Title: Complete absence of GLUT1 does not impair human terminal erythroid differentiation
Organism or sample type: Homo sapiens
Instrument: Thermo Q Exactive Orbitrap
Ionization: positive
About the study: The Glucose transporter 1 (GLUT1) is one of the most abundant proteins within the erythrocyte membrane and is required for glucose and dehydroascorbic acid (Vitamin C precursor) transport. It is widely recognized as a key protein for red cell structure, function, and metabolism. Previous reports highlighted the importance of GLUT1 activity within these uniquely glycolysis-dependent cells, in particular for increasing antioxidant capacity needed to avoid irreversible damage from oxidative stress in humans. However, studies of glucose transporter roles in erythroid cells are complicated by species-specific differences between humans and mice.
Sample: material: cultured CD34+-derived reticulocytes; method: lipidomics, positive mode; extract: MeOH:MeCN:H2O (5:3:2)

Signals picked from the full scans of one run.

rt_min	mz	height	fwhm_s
4.15	147.1167	2.3e4	5
4.15	252.1312	2.1e4	10
4.17	642.3422	8.6e4	80
4.17	449.2727	5.6e4	72
4.17	432.2456	3.5e4	80
4.17	234.1335	2.6e4	26
4.17	401.1956	2.4e4	16
4.19	348.2015	4.6e4	80
4.19	157.0860	3.7e4	88
4.19	418.2459	3.3e4	80
4.19	410.3257	3.0e4	68
4.19	391.3049	3.0e4	17
4.19	383.2212	2.5e4	10
4.19	225.1849	2.5e4	70
4.21	412.1881	8.5e4	63
4.21	372.3198	3.2e4	90
4.21	414.1852	2.9e4	33
4.21	453.2242	2.2e4	13
4.23	239.1060	1.8e5	17
4.23	376.2315	4.7e4	64
4.23	189.0909	2.8e4	47
4.23	312.3258	2.3e4	8
4.25	243.1591	3.2e4	77
4.25	237.0407	3.1e4	51
4.25	460.2896	2.5e4	7
4.25	135.1168	2.2e4	22
4.28	248.0505	4.9e4	69
4.28	250.1438	2.7e4	67
4.28	244.1543	2.5e4	35
4.28	362.1808	2.3e4	12
4.30	392.2280	4.1e4	80
4.30	271.1902	2.8e4	74
4.30	441.1884	2.2e4	12
4.30	353.1957	2.2e4	14
4.32	334.1859	8.9e4	82
4.32	438.2752	6.6e4	78
4.32	462.2931	4.5e4	89
4.32	151.1117	3.8e4	94
4.32	379.1304	3.5e4	93
4.32	299.1494	3.2e4	72
4.32	242.1386	3.2e4	64
4.32	215.1642	3.1e4	74
4.32	499.2456	3.1e4	81
4.32	241.1796	2.9e4	27
4.32	309.1695	2.8e4	65
4.32	471.2138	2.7e4	42
4.32	194.1540	2.7e4	50
4.32	176.9831	2.6e4	14
4.32	198.1125	2.6e4	29
4.32	440.3586	2.5e4	25
4.34	437.2377	6.8e4	76
4.34	457.1985	5.9e4	95
4.34	190.1074	5.8e4	76
4.34	210.1129	2.5e4	14
4.36	220.1695	4.4e4	95
4.36	416.1552	3.0e4	53
4.36	398.1444	2.3e4	12
4.39	208.1180	6.9e4	78
4.39	159.1168	3.0e4	85
4.39	546.3996	2.9e4	22
4.39	255.1033	2.5e4	10
4.41	239.1276	5.3e4	101
4.41	297.1696	4.0e4	82
4.41	277.2848	2.9e4	30
4.41	165.1274	2.4e4	50
4.41	155.0468	2.3e4	16
4.41	156.1019	2.2e4	12
4.43	171.1015	7.4e4	98
4.43	318.1910	5.7e4	80
4.43	223.0966	4.0e4	90
4.43	299.2580	3.8e4	94
4.43	292.1752	3.0e4	63
4.43	299.1852	3.0e4	65
4.43	321.2058	2.9e4	59
4.43	193.0860	2.8e4	59
4.43	277.1797	2.5e4	29
4.43	159.0417	2.5e4	25
4.43	383.2207	2.5e4	7
4.43	355.2849	2.4e4	21
4.45	183.1016	9.6e4	95
4.45	215.1279	5.6e4	89
4.45	253.1434	4.3e4	89
4.45	182.1904	4.1e4	101
4.45	285.1695	3.8e4	94
4.45	257.1387	3.5e4	78
4.45	152.0706	2.9e4	70
4.45	195.1856	2.9e4	64
4.45	309.2059	2.8e4	81
4.45	339.2894	2.8e4	84
4.45	151.0965	2.7e4	17
4.45	346.1859	2.6e4	8
4.45	140.1069	2.5e4	18
4.47	527.3194	1.2e5	76
4.47	360.2083	7.7e4	90
4.47	163.0753	7.1e4	107
4.47	274.2739	6.0e4	88
4.47	195.1017	5.0e4	89
4.47	230.0239	4.8e4	69
4.47	199.0965	4.4e4	90
4.47	643.3459	4.0e4	77
